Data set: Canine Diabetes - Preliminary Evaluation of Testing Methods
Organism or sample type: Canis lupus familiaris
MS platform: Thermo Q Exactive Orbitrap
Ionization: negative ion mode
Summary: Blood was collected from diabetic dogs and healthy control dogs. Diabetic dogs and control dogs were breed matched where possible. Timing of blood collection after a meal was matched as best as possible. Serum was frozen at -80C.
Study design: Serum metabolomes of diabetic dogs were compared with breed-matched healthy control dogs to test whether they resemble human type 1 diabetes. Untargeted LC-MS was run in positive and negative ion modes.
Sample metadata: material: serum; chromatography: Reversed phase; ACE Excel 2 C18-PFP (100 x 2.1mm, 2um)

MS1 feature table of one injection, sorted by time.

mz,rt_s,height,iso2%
576.6117,41,1.6e5,-
625.5615,41,1.6e5,-
105.9570,41,1.4e5,-
864.4039,41,1.3e5,-
487.6972,41,1.3e5,-
666.5927,41,1.2e5,-
672.5994,41,1.0e5,-
662.5255,41,1.0e5,-
688.5360,41,3.9e5,-
667.5889,41,2.0e5,-
610.6278,41,1.6e5,-
654.5381,41,1.6e5,-
683.5199,41,1.6e5,-
644.5520,41,1.5e5,-
637.5631,41,1.3e5,-
731.5583,41,9.9e4,-
862.4094,41,9.9e4,-
534.6715,41,9.4e4,-
488.6985,41,8.3e4,-
802.4596,41,4.8e5,-
626.5848,41,3.4e5,-
418.7528,41,2.4e5,-
800.4603,41,2.3e5,-
408.7246,41,2.2e5,-
652.5416,41,2.2e5,-
653.5432,41,1.9e5,-
298.7978,41,1.6e5,-
670.5567,41,1.5e5,-
744.4969,41,1.5e5,-
604.5671,41,1.4e5,-
602.5694,41,1.4e5,-
582.6004,41,1.2e5,-
617.6142,41,1.2e5,-
608.5841,41,1.2e5,-
544.6577,41,1.1e5,-
524.6423,41,1.0e5,-
398.7407,41,7.1e5,-
352.7623,41,7.0e5,-
470.6768,41,4.8e5,-
468.6794,41,4.7e5,-
586.5950,41,4.6e5,-
288.7687,41,4.3e5,-
410.7212,41,3.9e5,-
528.6364,41,3.3e5,-
820.4217,41,3.1e5,-
360.7939,41,3.0e5,-
526.6377,41,2.9e5,-
538.6654,41,2.9e5,-
480.7066,41,2.8e5,-
594.6261,41,2.6e5,-
662.5718,41,2.5e5,-
830.4533,41,2.4e5,-
690.5369,41,2.2e5,-
472.6753,41,2.2e5,-
466.6824,41,2.1e5,-
684.5443,41,2.1e5,-
691.5519,41,1.9e5,-
687.5366,41,1.9e5,-
513.6609,41,1.7e5,-
277.8358,41,1.7e5,-
828.4583,41,1.5e5,-
646.5454,41,1.5e5,-
700.5650,41,1.5e5,-
517.6761,41,1.4e5,-
712.5434,41,1.2e5,-
565.6058,41,1.1e5,-
666.5425,41,1.1e5,-
704.5028,41,1.1e5,-
622.6275,41,9.1e4,-
199.0334,41,9.1e4,-
633.5489,41,8.8e4,-
536.6278,41,8.2e4,-
164.9095,42,6.1e5,-
236.8451,42,5.1e5,-
354.7594,42,4.3e5,-
588.5940,42,4.2e5,-
350.7649,42,4.1e5,-
420.7498,42,4.0e5,-
172.0228,42,3.9e5,-
584.5969,42,3.9e5,-
478.7085,42,3.8e5,-
596.6233,42,3.5e5,-
598.6195,42,2.6e5,-
422.7473,42,2.4e5,-
530.6346,42,2.1e5,-
364.7883,42,1.9e5,-
356.7568,42,1.9e5,-
575.6348,42,1.9e5,-
476.7113,42,1.7e5,-
604.6543,42,1.7e5,-
612.5983,42,1.7e5,-
832.4475,42,1.5e5,-
675.5724,42,1.5e5,-
754.5231,42,1.4e5,-
702.5115,42,1.3e5,-
120.9280,42,1.3e5,-
548.6934,42,1.1e5,-
654.5820,42,1.1e5,-
482.7031,42,1.1e5,-
594.6694,42,1.0e5,-
